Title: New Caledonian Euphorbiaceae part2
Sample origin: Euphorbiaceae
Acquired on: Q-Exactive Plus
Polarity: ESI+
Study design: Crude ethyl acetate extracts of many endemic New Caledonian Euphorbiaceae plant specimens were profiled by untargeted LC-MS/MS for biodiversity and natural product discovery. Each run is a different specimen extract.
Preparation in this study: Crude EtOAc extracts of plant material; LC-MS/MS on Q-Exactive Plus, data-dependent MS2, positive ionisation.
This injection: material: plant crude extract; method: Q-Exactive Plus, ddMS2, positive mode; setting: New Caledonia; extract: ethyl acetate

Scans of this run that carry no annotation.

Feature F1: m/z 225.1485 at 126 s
• 83.0498: 11
• 95.0859: 16
• 105.0702: 13
• 107.0859: 16
• 109.0652: 10
• 119.0858: 15
• 121.1014: 14
• 123.0806: 62
• 137.0119: 14
• 147.1167: 15
• 149.0961: 67
• 151.0754: 33
• 161.1324: 26
• 165.0067: 45
• 165.1274: 16
• 171.1169: 16
• 189.1274: 100
• 207.1380: 42

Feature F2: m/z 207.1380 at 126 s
• 83.0496: 13
• 95.0859: 17
• 105.0702: 16
• 107.0857: 16
• 119.0857: 19
• 121.1014: 16
• 123.0806: 72
• 133.0649: 11
• 147.1168: 20
• 149.0961: 34
• 151.0754: 48
• 161.1324: 25
• 165.1274: 32
• 171.1167: 17
• 176.0831: 88
• 184.9693: 20
• 189.1273: 99
• 207.1379: 100

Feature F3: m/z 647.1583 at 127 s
• 185.0421: 12
• 331.0998: 100
• 338.0396: 78
• 339.0465: 26
• 501.1035: 13
• 647.1578: 27

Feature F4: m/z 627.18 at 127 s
• 71.0498: 21
• 85.0289: 27
• 86.0322: 5
• 317.0656: 86
• 318.0689: 100
• 319.0709: 31

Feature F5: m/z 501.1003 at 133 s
• 185.0419: 26
• 281.9932: 5
• 338.0393: 100
• 339.0441: 28
• 501.0984: 6

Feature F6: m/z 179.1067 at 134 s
• 61.0113: 8
• 79.0218: 4
• 91.0546: 4
• 93.0703: 12
• 105.0702: 9
• 107.0858: 30
• 119.0857: 5
• 121.0649: 6
• 133.1012: 56
• 134.1046: 4
• 134.9562: 24
• 150.9511: 17
• 151.1118: 3
• 152.9666: 6
• 157.0109: 10
• 161.0960: 27
• 174.9850: 10
• 179.1066: 100

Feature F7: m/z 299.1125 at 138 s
• 55.0185: 17
• 67.0548: 41
• 83.0497: 27
• 85.0653: 15
• 95.0496: 100
• 97.0652: 13
• 107.0492: 12
• 111.0442: 23
• 113.0600: 77
• 123.0441: 28
• 125.0603: 12
• 139.0389: 24
• 141.0547: 42
• 189.0916: 17
• 205.0860: 12
• 233.0815: 12
• 251.0913: 14
• 263.0923: 15

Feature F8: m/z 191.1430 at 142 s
• 69.0341: 29
• 79.0547: 8
• 81.0703: 18
• 93.0703: 8
• 107.0494: 11
• 107.0858: 39
• 109.1015: 11
• 121.1013: 22
• 131.0856: 14
• 133.1012: 100
• 135.0804: 10
• 135.1169: 8
• 137.0961: 18
• 145.1012: 10
• 149.0962: 9
• 149.1323: 20
• 173.1324: 44
• 191.1429: 55

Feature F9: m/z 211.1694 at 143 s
• 69.0705: 16
• 81.0704: 16
• 83.0497: 13
• 83.0860: 11
• 95.0859: 32
• 107.0859: 19
• 109.0651: 13
• 109.1015: 100
• 119.0857: 18
• 123.0807: 13
• 123.1169: 11
• 133.1013: 15
• 135.1169: 66
• 137.0961: 19
• 151.1118: 10
• 151.1481: 17
• 175.1482: 15
• 193.1588: 13

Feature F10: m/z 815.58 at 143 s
• 65.8875: 1
• 815.5811: 100

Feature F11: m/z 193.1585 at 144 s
• 55.0549: 20
• 81.0703: 25
• 83.0495: 39
• 83.0859: 19
• 95.0858: 49
• 107.0857: 42
• 109.0650: 20
• 109.1013: 93
• 119.0855: 42
• 121.1012: 34
• 123.0804: 39
• 133.1011: 42
• 135.1167: 84
• 137.0959: 40
• 149.1321: 18
• 151.1116: 18
• 175.1479: 52
• 193.1584: 100

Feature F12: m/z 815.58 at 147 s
• 65.8885: 1
• 65.8937: 1
• 65.8967: 1
• 118.0397: 1
• 167.9703: 1
• 241.8666: 1
• 298.9379: 1
• 317.3066: 1
• 639.3133: 1
• 815.5804: 100

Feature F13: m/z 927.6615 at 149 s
• 64.5776: 1
• 927.6622: 100

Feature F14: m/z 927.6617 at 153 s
• 927.6617: 100

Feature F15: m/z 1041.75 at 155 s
• 1040.7455: 83
• 1041.7480: 100

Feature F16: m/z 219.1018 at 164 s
• 129.0702: 16
• 131.0855: 33
• 134.9562: 16
• 141.0698: 17
• 150.9509: 11
• 157.0112: 10
• 157.0648: 18
• 159.0067: 23
• 159.0805: 29
• 169.0645: 13
• 174.0676: 47
• 175.0742: 10
• 186.0675: 13
• 189.0910: 100
• 190.0937: 11
• 192.9626: 15
• 201.0910: 42
• 219.1016: 46

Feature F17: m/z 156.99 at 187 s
• 74.9380: 13
• 78.9975: 18
• 92.9485: 4
• 97.0079: 30
• 106.9922: 96
• 115.9642: 42
• 116.0052: 4
• 125.0025: 100
• 126.9554: 6
• 133.9745: 7

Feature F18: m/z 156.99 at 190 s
• 53.9397: 4
• 74.9380: 13
• 78.9975: 17
• 97.0079: 29
• 106.9921: 93
• 115.9641: 41
• 125.0025: 100
• 126.9554: 6
• 133.9745: 7

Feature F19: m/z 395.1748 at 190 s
• 98.0967: 100
• 182.1535: 18
• 311.1166: 48
• 312.1179: 5

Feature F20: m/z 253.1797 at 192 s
• 71.0497: 16
• 81.0702: 10
• 85.0289: 8
• 93.0702: 5
• 95.0495: 9
• 95.0858: 7
• 99.0443: 100
• 101.0950: 7
• 113.0598: 4
• 119.0857: 14
• 121.1010: 8
• 123.1168: 48
• 135.1168: 7
• 159.1166: 13
• 170.0475: 12
• 175.1481: 4
• 177.1270: 5

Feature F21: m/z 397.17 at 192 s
• 98.0967: 100
• 99.1000: 27
• 114.0915: 4
• 182.1539: 12
• 183.1569: 8
• 311.1169: 9
• 312.1197: 27
• 313.1140: 21

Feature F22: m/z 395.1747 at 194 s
• 98.0967: 100
• 182.1537: 15
• 311.1166: 49
• 312.1192: 5

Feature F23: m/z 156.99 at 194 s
• 53.9398: 4
• 74.9380: 14
• 78.9974: 18
• 97.0079: 29
• 106.9922: 93
• 115.9642: 45
• 116.0053: 4
• 125.0025: 100
• 126.9554: 5
• 133.9745: 8

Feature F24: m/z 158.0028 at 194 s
• 55.9350: 28
• 72.9376: 5
• 78.9975: 20
• 88.9688: 5
• 90.9480: 7
• 97.0079: 26
• 106.9921: 100
• 107.9506: 5
• 114.9716: 4
• 115.9642: 10
• 117.9596: 7
• 125.0025: 89
• 128.9507: 36
• 135.9452: 18
• 146.9611: 9
• 153.9557: 5

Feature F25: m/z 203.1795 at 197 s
• 69.0703: 15
• 81.0703: 26
• 84.9601: 34
• 93.0702: 10
• 95.0858: 51
• 105.0701: 61
• 107.0857: 23
• 109.1014: 43
• 119.0856: 49
• 121.1012: 23
• 123.1167: 12
• 133.1011: 55
• 135.1168: 8
• 147.1167: 94
• 148.1199: 8
• 161.1323: 35
• 175.1481: 10
• 203.1792: 100

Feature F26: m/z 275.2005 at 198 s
• 64.9868: 18
• 64.9905: 25
• 67.0548: 24
• 81.0703: 46
• 91.0546: 41
• 93.0702: 40
• 95.0858: 39
• 105.0701: 55
• 107.0856: 37
• 119.0857: 74
• 121.1015: 26
• 131.0853: 27
• 133.1012: 100
• 145.1010: 34
• 147.1168: 63
• 159.1163: 25
• 208.8829: 20
• 275.1990: 95

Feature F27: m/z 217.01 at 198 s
• 61.0113: 13
• 139.0000: 6
• 157.0108: 100

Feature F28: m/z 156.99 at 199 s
• 74.9380: 15
• 78.9975: 17
• 92.9485: 4
• 97.0079: 30
• 106.9922: 95
• 115.9642: 47
• 125.0025: 100
• 126.9554: 6
• 133.9745: 9

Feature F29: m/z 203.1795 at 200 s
• 69.0705: 4
• 81.0704: 7
• 84.9601: 6
• 93.0703: 4
• 95.0859: 17
• 105.0701: 27
• 107.0858: 8
• 109.1014: 12
• 119.0857: 29
• 121.1013: 10
• 133.1012: 16
• 147.1167: 100
• 148.1200: 7
• 161.1324: 14
• 203.1793: 70

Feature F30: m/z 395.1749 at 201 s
• 98.0967: 100
• 99.1000: 4
• 182.1537: 16
• 311.1168: 54
• 312.1201: 5

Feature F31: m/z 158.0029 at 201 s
• 55.9351: 27
• 72.9377: 4
• 78.9975: 20
• 88.9688: 5
• 90.9481: 6
• 97.0079: 25
• 106.9922: 100
• 107.9506: 5
• 115.9642: 11
• 117.9596: 7
• 125.0026: 88
• 128.9508: 35
• 135.9453: 18
• 146.9612: 9
• 153.9558: 5

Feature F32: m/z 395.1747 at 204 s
• 98.0967: 100
• 182.1539: 16
• 311.1167: 48

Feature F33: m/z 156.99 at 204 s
• 74.9380: 14
• 78.9975: 17
• 92.9485: 5
• 97.0079: 30
• 106.9921: 95
• 115.9642: 50
• 125.0025: 100
• 126.9554: 5
• 133.9745: 8

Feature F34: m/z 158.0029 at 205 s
• 55.9351: 28
• 72.9376: 4
• 74.9380: 4
• 78.9975: 19
• 88.9688: 5
• 90.9481: 6
• 97.0079: 27
• 106.9921: 100
• 107.9506: 5
• 114.9717: 4
• 115.9642: 12
• 117.9595: 8
• 125.0025: 90
• 128.9507: 35
• 135.9452: 18
• 146.9612: 9
• 153.9556: 5

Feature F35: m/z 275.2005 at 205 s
• 65.0758: 28
• 69.0703: 25
• 79.0545: 24
• 81.0702: 45
• 91.0544: 42
• 93.0703: 40
• 95.0857: 30
• 105.0702: 77
• 107.0856: 40
• 119.0857: 80
• 131.0855: 24
• 133.1011: 85
• 145.1008: 23
• 147.1166: 69
• 159.1164: 34
• 208.8825: 24
• 226.8926: 21
• 275.2001: 100

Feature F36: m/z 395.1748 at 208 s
• 98.0967: 100
• 182.1535: 16
• 311.1166: 55
• 312.1196: 4

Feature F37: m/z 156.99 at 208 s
• 74.9380: 15
• 78.9975: 17
• 92.9485: 5
• 97.0079: 31
• 106.9922: 97
• 115.9642: 54
• 125.0025: 100
• 126.9554: 5
• 133.9745: 8

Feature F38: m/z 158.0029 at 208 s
• 55.9351: 26
• 72.9376: 5
• 74.9380: 4
• 78.9975: 19
• 88.9688: 5
• 90.9480: 6
• 97.0079: 26
• 106.9921: 100
• 107.9506: 5
• 115.9642: 10
• 117.9595: 8
• 125.0025: 88
• 128.9507: 34
• 135.9452: 17
• 146.9611: 8
• 153.9557: 5

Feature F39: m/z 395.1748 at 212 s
• 98.0967: 100
• 182.1540: 16
• 311.1168: 51
• 312.1190: 5

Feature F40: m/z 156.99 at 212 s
• 74.9380: 15
• 78.9975: 17
• 92.9484: 5
• 97.0079: 30
• 106.9922: 99
• 115.9642: 53
• 125.0025: 100
• 126.9554: 5
• 133.9745: 9

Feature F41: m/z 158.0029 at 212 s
• 55.9351: 25
• 72.9376: 4
• 74.9381: 5
• 78.9975: 19
• 88.9688: 4
• 90.9481: 6
• 97.0079: 24
• 106.9922: 100
• 107.9507: 5
• 114.9717: 4
• 115.9642: 12
• 117.9596: 7
• 125.0025: 85
• 128.9507: 34
• 135.9452: 17
• 146.9611: 8
• 153.9558: 4

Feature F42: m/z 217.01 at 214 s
• 61.0113: 13
• 64.9544: 5
• 139.0000: 6
• 157.0108: 100
• 174.9847: 5

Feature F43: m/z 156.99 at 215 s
• 74.9380: 15
• 78.9975: 17
• 92.9484: 5
• 97.0079: 30
• 106.9921: 92
• 115.9641: 50
• 125.0025: 100
• 126.9552: 5
• 133.9744: 8

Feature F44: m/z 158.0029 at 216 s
• 55.9351: 24
• 72.9376: 4
• 78.9975: 19
• 90.9481: 6
• 97.0080: 25
• 106.9922: 100
• 107.9507: 5
• 115.9642: 11
• 117.9597: 8
• 125.0026: 84
• 128.9508: 31
• 135.9454: 16
• 146.9612: 8

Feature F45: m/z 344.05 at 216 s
• 269.0076: 5
• 285.0389: 12
• 286.0103: 8
• 301.0339: 11
• 313.0339: 100
• 314.0415: 5
• 315.0131: 12
• 329.0288: 18
• 330.0365: 91
• 344.0521: 9

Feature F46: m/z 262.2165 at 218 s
• 93.0701: 3
• 95.0860: 6
• 105.0702: 3
• 107.0858: 6
• 109.1013: 6
• 119.0852: 4
• 121.1011: 4
• 133.1014: 5
• 145.1012: 4
• 147.1167: 18
• 161.1323: 3
• 187.1478: 6
• 203.1792: 11
• 205.1582: 3
• 220.1694: 30
• 221.1728: 4
• 244.2054: 8
• 262.2162: 100

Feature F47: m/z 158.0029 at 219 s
• 55.9351: 25
• 74.9381: 4
• 78.9975: 20
• 88.9689: 5
• 90.9481: 5
• 97.0079: 25
• 106.9922: 100
• 107.9507: 5
• 115.9643: 12
• 117.9596: 8
• 125.0026: 87
• 128.9508: 32
• 135.9453: 15
• 146.9612: 7
• 153.9557: 4

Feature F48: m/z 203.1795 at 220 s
• 69.0705: 6
• 81.0703: 13
• 84.9601: 11
• 91.0543: 5
• 93.0703: 7
• 95.0859: 29
• 105.0702: 20
• 107.0857: 15
• 109.1014: 20
• 119.0856: 23
• 121.1012: 10
• 123.1168: 5
• 133.1012: 24
• 147.1167: 92
• 148.1199: 7
• 161.1324: 15
• 175.1481: 4
• 203.1793: 100

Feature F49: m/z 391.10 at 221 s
• 57.0706: 13
• 71.0861: 11
• 149.0233: 100
• 315.0502: 4
• 327.0504: 4
• 333.0601: 20
• 343.0447: 13
• 358.0681: 33
• 359.0735: 6
• 361.0551: 68
• 362.0609: 7
• 375.0706: 41
• 376.0782: 41
• 391.1020: 56

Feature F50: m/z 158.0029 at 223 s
• 55.9351: 24
• 72.9377: 4
• 74.9382: 5
• 78.9976: 21
• 90.9481: 4
• 97.0080: 23
• 106.9923: 100
• 107.9507: 5
• 115.9643: 14
• 117.9598: 9
• 125.0027: 77
• 128.9509: 30
• 135.9454: 15
• 146.9614: 6

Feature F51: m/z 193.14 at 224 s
• 100.0761: 7
• 119.0494: 100
• 120.0526: 16
• 193.1418: 11

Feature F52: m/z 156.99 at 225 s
• 74.9381: 16
• 78.9975: 18
• 92.9485: 5
• 97.0080: 30
• 106.9922: 95
• 115.9643: 58
• 125.0026: 100
• 126.9556: 5
• 133.9747: 9

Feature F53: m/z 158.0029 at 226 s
• 55.9350: 24
• 74.9380: 5
• 78.9974: 19
• 88.9688: 4
• 90.9480: 5
• 97.0079: 25
• 106.9921: 100
• 107.9505: 4
• 115.9642: 13
• 117.9595: 8
• 125.0025: 85
• 128.9507: 30
• 135.9452: 14
• 146.9611: 7
• 153.9558: 4

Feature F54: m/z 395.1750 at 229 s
• 98.0967: 100
• 182.1539: 19
• 311.1169: 53
• 312.1188: 6

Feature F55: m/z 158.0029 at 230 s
• 55.9351: 23
• 74.9380: 5
• 78.9975: 20
• 88.9688: 4
• 90.9480: 5
• 97.0079: 26
• 106.9922: 100
• 107.9506: 5
• 115.9642: 13
• 117.9596: 9
• 125.0026: 87
• 128.9507: 29
• 135.9453: 14
• 146.9612: 7
• 153.9557: 5

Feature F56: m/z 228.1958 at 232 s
• 55.0548: 21
• 65.9603: 8
• 67.0548: 40
• 69.0704: 19
• 81.0703: 48
• 83.0859: 40
• 93.0701: 16
• 95.0858: 100
• 97.1015: 22
• 109.1014: 57
• 119.0855: 14
• 123.1169: 10
• 133.1010: 17
• 142.9502: 9
• 147.1167: 8
• 149.1326: 8
• 175.1481: 21
• 212.0655: 19

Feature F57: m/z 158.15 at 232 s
• 55.9351: 27
• 72.9376: 5
• 78.9975: 19
• 88.9689: 4
• 90.9481: 6
• 97.0079: 28
• 102.0916: 12
• 106.9922: 100
• 107.9506: 6
• 117.9596: 12
• 125.0026: 90
• 128.9508: 34
• 135.9453: 17
• 146.9611: 9
• 153.9558: 5
• 158.1538: 27

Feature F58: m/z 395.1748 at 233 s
• 98.0967: 100
• 182.1535: 17
• 311.1168: 54

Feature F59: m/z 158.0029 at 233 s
• 55.9351: 19
• 57.0706: 11
• 74.9380: 4
• 78.9975: 20
• 90.9480: 4
• 97.0079: 19
• 102.0916: 44
• 106.9922: 100
• 107.9506: 4
• 115.9643: 11
• 117.9596: 7
• 125.0026: 63
• 128.9508: 26
• 135.9453: 13
• 146.9614: 5

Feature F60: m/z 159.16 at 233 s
• 55.9351: 86
• 57.0706: 26
• 72.9377: 14
• 76.9335: 10
• 88.9688: 14
• 90.9481: 19
• 97.0079: 12
• 102.0916: 94
• 106.9922: 26
• 107.9507: 17
• 114.9717: 11
• 117.9596: 33
• 125.0026: 27
• 128.9508: 100
• 135.9453: 52
• 146.9612: 29
• 153.9558: 18
• 159.1573: 38

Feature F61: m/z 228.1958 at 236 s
• 55.0549: 20
• 67.0548: 34
• 69.0704: 21
• 81.0704: 53
• 83.0859: 43
• 85.0653: 8
• 93.0704: 14
• 95.0859: 100
• 97.0651: 7
• 97.1015: 22
• 107.0858: 9
• 109.1014: 63
• 111.0809: 8
• 119.0857: 12
• 123.1170: 8
• 133.1012: 13
• 147.1167: 9
• 175.1483: 16

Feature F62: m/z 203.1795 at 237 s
• 67.0548: 8
• 69.0705: 14
• 81.0703: 33
• 84.9601: 13
• 91.0546: 11
• 93.0702: 11
• 95.0859: 42
• 105.0701: 31
• 107.0857: 26
• 109.1013: 37
• 119.0856: 33
• 121.1012: 20
• 123.1168: 10
• 133.1011: 39
• 147.1167: 100
• 161.1322: 23
• 175.1479: 8
• 203.1792: 85

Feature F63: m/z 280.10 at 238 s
• 149.0232: 6
• 201.0463: 32
• 202.0496: 6
• 219.0568: 87
• 220.0601: 16
• 280.0964: 100

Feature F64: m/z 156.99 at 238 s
• 74.9381: 19
• 78.9975: 16
• 92.9484: 6
• 95.0494: 4
• 97.0079: 31
• 102.0917: 7
• 106.9922: 97
• 115.9642: 62
• 125.0026: 100
• 133.9746: 11

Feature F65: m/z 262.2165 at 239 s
• 58.0657: 4
• 65.0846: 2
• 65.0880: 2
• 81.0704: 1
• 93.0701: 1
• 105.0701: 1
• 131.0860: 2
• 145.1013: 2
• 147.1166: 5
• 149.0962: 4
• 159.1170: 1
• 187.1482: 11
• 192.9109: 4
• 202.8954: 3
• 205.1585: 10
• 220.9067: 6
• 244.2062: 8
• 262.2164: 100

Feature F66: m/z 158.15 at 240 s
• 55.9351: 26
• 72.9377: 4
• 76.9335: 4
• 78.9975: 20
• 88.9688: 4
• 90.9481: 6
• 97.0080: 26
• 102.0917: 8
• 106.9922: 100
• 107.9507: 5
• 114.9717: 4
• 117.9596: 11
• 125.0026: 84
• 128.9508: 32
• 135.9454: 16
• 146.9612: 7
• 158.1539: 19

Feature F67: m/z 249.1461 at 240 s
• 80.0237: 5
• 175.1092: 10
• 217.1198: 100
• 218.1230: 11

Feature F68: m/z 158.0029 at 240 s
• 55.9351: 20
• 74.9380: 5
• 78.9975: 20
• 90.9481: 4
• 97.0079: 24
• 102.0916: 8
• 106.9922: 100
• 107.9507: 4
• 115.9643: 13
• 117.9596: 9
• 125.0026: 80
• 128.9508: 27
• 135.9453: 13
• 146.9612: 6

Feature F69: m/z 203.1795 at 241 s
• 69.0705: 11
• 81.0704: 21
• 84.9601: 9
• 91.0545: 9
• 93.0702: 10
• 95.0859: 43
• 105.0701: 31
• 107.0858: 21
• 109.1014: 37
• 119.0857: 29
• 121.1012: 17
• 123.1170: 8
• 133.1011: 35
• 147.1167: 100
• 148.1199: 8
• 161.1324: 18
• 175.1480: 7
• 203.1792: 91

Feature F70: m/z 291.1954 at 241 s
• 55.0549: 39
• 67.0548: 51
• 79.0547: 62
• 81.0704: 98
• 93.0702: 46
• 95.0859: 40
• 97.1015: 39
• 105.0701: 43
• 107.0858: 66
• 109.0650: 50
• 117.0702: 46
• 119.0856: 100
• 121.0653: 40
• 131.0855: 59
• 135.0803: 91
• 145.1013: 77
• 147.0802: 75
• 273.1849: 43

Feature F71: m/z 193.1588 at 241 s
• 71.0497: 8
• 81.0703: 12
• 93.0703: 50
• 95.0861: 17
• 105.0701: 10
• 107.0858: 45
• 107.9602: 16
• 109.0650: 17
• 109.1016: 10
• 119.0857: 21
• 123.1172: 9
• 133.1013: 24
• 135.0438: 25
• 135.1167: 100
• 137.0960: 11
• 175.1485: 20
• 188.9251: 9
• 193.1587: 31

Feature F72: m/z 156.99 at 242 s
• 74.9381: 18
• 78.9975: 17
• 92.9485: 6
• 97.0079: 30
• 102.0916: 4
• 106.9922: 94
• 115.9642: 60
• 125.0026: 100
• 126.9555: 5
• 133.9746: 11

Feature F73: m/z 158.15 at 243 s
• 55.9351: 23
• 78.9975: 19
• 88.9688: 4
• 90.9481: 5
• 97.0079: 28
• 102.0916: 6
• 106.9922: 100
• 107.9506: 5
• 117.9596: 12
• 125.0026: 92
• 128.9508: 33
• 135.9453: 15
• 146.9612: 8
• 153.9557: 5
• 158.1538: 14

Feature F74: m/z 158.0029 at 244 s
• 55.9351: 20
• 74.9380: 6
• 78.9975: 20
• 90.9481: 5
• 97.0079: 26
• 102.0916: 5
• 106.9922: 100
• 115.9642: 14
• 117.9596: 9
• 125.0026: 85
• 128.9508: 26
• 135.9453: 12
• 146.9612: 6
